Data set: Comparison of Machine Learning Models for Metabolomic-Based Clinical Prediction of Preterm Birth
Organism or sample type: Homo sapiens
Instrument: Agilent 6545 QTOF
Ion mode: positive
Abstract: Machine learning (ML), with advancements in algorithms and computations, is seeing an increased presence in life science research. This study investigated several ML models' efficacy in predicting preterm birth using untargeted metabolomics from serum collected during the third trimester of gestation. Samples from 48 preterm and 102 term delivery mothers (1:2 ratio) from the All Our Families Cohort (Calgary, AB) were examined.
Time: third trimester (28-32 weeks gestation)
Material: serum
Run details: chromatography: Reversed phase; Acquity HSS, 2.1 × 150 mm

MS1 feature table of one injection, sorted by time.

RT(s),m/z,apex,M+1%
495,248.162,1.0e3,-
495,255.098,9.2e2,-
495,630.887,6.2e2,49
495,253.140,4.7e3,13
495,275.122,2.6e3,-
495,233.151,1.8e3,-
495,586.359,1.7e3,59
495,608.372,1.5e3,60
495,309.130,7.1e2,-
495,481.239,6.8e2,-
495,299.146,6.3e2,-
495,231.158,6.2e2,-
495,462.277,6.1e2,-
495,213.148,2.3e3,15
495,155.570,1.8e3,26
495,269.106,9.6e2,-
495,153.127,8.4e2,-
496,185.154,6.7e2,-
496,135.056,6.2e2,-
496,404.205,1.5e3,-
496,425.134,1.1e3,31
496,455.223,6.9e2,-
496,387.178,2.0e3,25
496,564.346,1.7e3,63
497,542.333,2.0e3,-
497,189.091,6.9e2,-
497,316.187,6.3e2,-
497,207.135,1.8e3,16
497,359.181,1.1e3,-
497,378.238,6.1e2,-
498,542.835,1.2e3,-
498,439.228,9.7e2,-
498,259.129,6.9e2,-
498,191.598,2.1e3,26
498,171.085,1.2e3,-
498,440.265,6.4e2,-
499,335.182,3.3e3,14
499,347.180,1.5e3,-
499,520.821,9.9e2,-
499,341.166,8.7e2,-
500,379.171,6.7e2,-
500,520.320,2.0e3,25
500,374.226,1.0e3,-
500,126.075,9.3e2,-
500,280.188,6.5e2,-
501,198.185,3.5e3,14
501,393.187,1.7e3,-
501,396.239,1.0e3,-
501,498.307,1.9e3,-
501,307.114,8.1e2,-
501,725.461,6.8e2,-
502,638.414,7.9e2,-
502,476.294,1.5e3,-
502,681.436,1.5e3,32
502,498.808,9.6e2,-
502,160.956,6.2e2,-
502,158.962,4.6e3,-
502,254.120,2.4e3,18
503,637.410,2.4e3,-
503,255.156,1.5e3,-
503,311.145,2.1e3,17
503,251.162,9.6e2,-
503,476.796,7.9e2,-
503,224.603,7.4e2,-
503,291.155,7.3e2,-
504,263.161,4.3e3,13
504,333.166,3.4e3,15
504,369.225,2.7e3,23
504,351.215,2.2e3,33
504,204.090,2.0e3,29
504,386.252,1.9e3,27
504,759.427,1.8e3,41
504,279.192,9.0e2,-
504,494.283,8.1e2,-
504,341.119,2.4e3,15
504,407.202,1.8e3,20
504,414.298,4.6e3,24
504,593.385,3.9e3,25
504,432.309,2.9e3,27
504,244.637,1.9e3,-
504,265.150,1.5e3,35
504,488.266,1.2e3,25
504,235.632,7.4e2,-
504,588.429,6.0e2,-
505,151.538,4.6e3,-
505,114.502,8.2e2,-
505,324.037,6.8e2,-
505,93.989,8.8e2,-
506,467.166,2.5e3,24
506,307.048,1.9e3,-
506,454.281,1.2e3,49
506,242.069,1.1e3,-
506,531.217,9.3e2,30
506,172.052,8.6e2,-
506,137.522,8.1e2,-
506,269.171,2.0e3,17
506,152.040,7.7e2,-
506,325.162,6.0e2,-
506,299.182,2.8e3,14
506,275.161,1.2e3,-
